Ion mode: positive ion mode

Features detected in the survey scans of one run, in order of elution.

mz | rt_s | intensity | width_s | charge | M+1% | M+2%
436.755 | 180 | 1.7e4 | 2 | - | - | -
654.867 | 180 | 9.1e3 | 2 | 2 | 71 | -
183.186 | 180 | 8.7e3 | 3 | - | - | -
436.912 | 180 | 8.4e3 | 2 | - | - | -
664.665 | 180 | 8.4e3 | 2 | 3 | 105 | -
575.963 | 180 | 6.0e3 | 2 | 3 | 100 | -
576.807 | 180 | 1.4e4 | 2 | 2 | 58 | -
432.226 | 180 | 1.3e4 | 2 | 2 | 44 | -
432.474 | 180 | 1.2e4 | 3 | - | - | -
524.780 | 180 | 9.0e3 | 2 | 2 | 63 | -
333.828 | 181 | 1.1e4 | 2 | - | - | -
783.356 | 181 | 5.6e3 | 2 | 2 | 115 | -
316.055 | 181 | 2.0e4 | 2 | - | - | -
198.940 | 181 | 1.9e4 | 1 | - | - | -
318.880 | 181 | 1.4e4 | 2 | - | - | -
151.035 | 181 | 1.0e4 | 3 | - | - | -
273.955 | 181 | 9.9e3 | 7 | - | - | -
231.908 | 181 | 8.9e3 | 31 | - | - | -
120.080 | 181 | 8.3e3 | 1 | - | - | -
352.836 | 181 | 1.4e4 | 2 | 3 | 62 | -
813.481 | 181 | 1.2e4 | 2 | 1 | 46 | -
373.842 | 181 | 1.1e4 | 2 | 3 | 62 | -
835.454 | 181 | 6.9e3 | 2 | - | - | -
528.746 | 181 | 5.3e3 | 3 | 2 | 64 | -
560.260 | 181 | 5.1e3 | 2 | 2 | 71 | -
407.246 | 181 | 4.9e3 | 2 | 2 | 40 | -
874.399 | 182 | 1.9e4 | 2 | 1 | 38 | -
456.676 | 182 | 1.6e4 | 2 | 2 | 48 | -
508.292 | 182 | 1.2e4 | 2 | 2 | 42 | -
437.704 | 182 | 9.6e3 | 2 | - | - | -
765.380 | 182 | 9.4e3 | 2 | 2 | 114 | -
304.788 | 182 | 8.4e3 | 2 | 3 | 44 | -
613.339 | 182 | 1.3e4 | 2 | - | - | -
483.454 | 182 | 8.6e3 | 2 | - | - | -
604.067 | 182 | 6.5e3 | 2 | - | - | -
608.384 | 182 | 2.1e4 | 2 | 1 | 25 | -
830.419 | 182 | 1.7e4 | 2 | 2 | 84 | -
566.599 | 182 | 1.4e4 | 2 | 3 | 81 | -
483.257 | 182 | 1.2e4 | 2 | - | - | -
425.201 | 182 | 1.1e4 | 2 | 2 | 49 | -
425.456 | 182 | 1.1e4 | 2 | - | - | -
427.167 | 182 | 9.1e3 | 2 | - | - | -
483.050 | 182 | 8.7e3 | 2 | - | - | -
603.814 | 182 | 8.6e3 | 2 | 2 | 52 | -
548.280 | 182 | 8.6e3 | 2 | - | - | -
390.548 | 182 | 6.3e3 | 2 | - | - | -
373.687 | 182 | 5.1e3 | 2 | - | - | -
547.944 | 182 | 4.8e3 | 2 | - | - | -
274.137 | 183 | 1.8e4 | 2 | - | - | -
497.577 | 183 | 1.6e4 | 2 | 3 | 83 | -
373.435 | 183 | 4.9e3 | 2 | - | - | -
665.348 | 183 | 9.5e3 | 2 | 1 | 39 | -
239.966 | 183 | 6.1e3 | 7 | - | - | -
527.763 | 183 | 5.6e3 | 3 | - | - | -
400.193 | 183 | 9.1e3 | 2 | - | - | -
399.939 | 183 | 7.7e3 | 2 | - | - | -
515.616 | 183 | 7.0e3 | 2 | 3 | 82 | -
498.502 | 183 | 5.2e3 | 2 | - | - | -
779.894 | 184 | 1.4e4 | 3 | 2 | 74 | -
540.291 | 184 | 1.1e4 | 4 | - | - | -
397.230 | 184 | 1.1e4 | 2 | 1 | 21 | -
532.920 | 184 | 9.5e3 | 2 | 3 | 98 | -
524.939 | 184 | 7.2e3 | 2 | - | - | -
772.918 | 184 | 5.2e3 | 2 | 2 | 102 | -
540.040 | 184 | 2.0e4 | 2 | - | - | -
539.792 | 184 | 1.6e4 | 2 | 2 | 77 | -
536.311 | 184 | 1.0e4 | 2 | 1 | 34 | -
719.382 | 184 | 6.6e3 | 3 | 3 | 105 | -
615.333 | 184 | 6.4e3 | 2 | - | - | -
540.543 | 184 | 5.9e3 | 2 | - | - | -
327.146 | 184 | 5.6e3 | 2 | 2 | 35 | -
689.117 | 184 | 4.9e3 | 2 | 2 | 98 | -
515.420 | 184 | 3.8e4 | 2 | 1 | 27 | -
551.701 | 184 | 9.7e3 | 2 | - | - | -
551.896 | 184 | 8.4e3 | 2 | - | - | -
689.366 | 184 | 7.0e3 | 3 | - | - | -
551.496 | 184 | 6.8e3 | 2 | - | - | -
558.275 | 185 | 3.7e4 | 2 | 3 | 85 | -
740.324 | 185 | 3.2e4 | 3 | 2 | 79 | -
817.935 | 185 | 2.8e4 | 2 | 2 | 87 | -
494.549 | 185 | 2.5e4 | 3 | - | - | -
732.335 | 185 | 1.8e4 | 2 | 2 | 78 | -
663.808 | 185 | 1.7e4 | 2 | - | - | -
836.908 | 185 | 1.4e4 | 2 | 2 | 94 | -
759.290 | 185 | 1.3e4 | 2 | 2 | 74 | -
828.923 | 185 | 1.1e4 | 2 | 2 | 102 | -
442.210 | 185 | 1.1e4 | 2 | 3 | 68 | -
751.309 | 185 | 9.4e3 | 1 | 2 | 84 | -
444.858 | 185 | 8.4e3 | 3 | 3 | 65 | -
690.342 | 185 | 7.4e3 | 1 | - | - | -
570.925 | 185 | 7.3e3 | 3 | 3 | 101 | -
366.921 | 185 | 6.5e3 | 2 | - | - | -
350.162 | 185 | 5.8e3 | 2 | - | - | -
475.230 | 185 | 5.8e3 | 2 | - | - | -
364.650 | 185 | 5.3e3 | 2 | 2 | 45 | -
536.765 | 185 | 5.2e3 | 2 | - | - | -
524.745 | 185 | 4.8e3 | 3 | - | - | -
475.561 | 185 | 3.8e4 | 2 | 3 | 69 | -
740.317 | 185 | 3.2e4 | 2 | 2 | 80 | -
481.460 | 185 | 2.9e4 | 2 | 3 | 73 | -
